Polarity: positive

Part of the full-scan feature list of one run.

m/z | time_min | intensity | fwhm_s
254.161 | 1.90 | 5.2e3 | 2
654.096 | 1.90 | 4.4e4 | 2
692.041 | 1.90 | 1.0e4 | 2
355.532 | 1.90 | 6.9e3 | 3
250.038 | 1.91 | 4.6e4 | 2
120.336 | 1.91 | 4.1e4 | 2
149.059 | 1.91 | 3.0e4 | 2
102.046 | 1.91 | 2.1e4 | 2
369.110 | 1.91 | 2.1e4 | 2
91.054 | 1.91 | 2.0e4 | 2
119.072 | 1.91 | 1.5e4 | 2
131.049 | 1.91 | 1.5e4 | 2
267.029 | 1.91 | 1.3e4 | 3
93.069 | 1.91 | 1.2e4 | 2
188.066 | 1.91 | 1.1e4 | 3
77.038 | 1.91 | 1.0e4 | 2
204.033 | 1.91 | 9.1e3 | 3
333.989 | 1.91 | 8.7e3 | 3
301.999 | 1.91 | 8.6e3 | 3
120.870 | 1.91 | 7.5e3 | 2
234.059 | 1.91 | 7.4e3 | 2
247.128 | 1.91 | 6.5e3 | 2
245.058 | 1.91 | 6.0e3 | 3
210.049 | 1.91 | 5.2e3 | 2
453.065 | 1.91 | 4.7e3 | 2
117.057 | 1.91 | 5.5e3 | 2
572.132 | 1.91 | 4.2e3 | 2
491.585 | 1.92 | 1.1e4 | 2
550.116 | 1.92 | 9.9e3 | 2
279.092 | 1.92 | 8.9e3 | 12
439.598 | 1.92 | 7.7e3 | 2
510.559 | 1.92 | 6.2e3 | 2
499.579 | 1.92 | 4.2e3 | 3
589.138 | 1.92 | 1.9e4 | 2
306.053 | 1.93 | 1.6e4 | 3
573.142 | 1.93 | 1.4e4 | 2
462.103 | 1.93 | 1.1e4 | 1
314.047 | 1.93 | 7.8e3 | 2
476.037 | 1.93 | 6.2e3 | 2
315.055 | 1.93 | 6.0e3 | 2
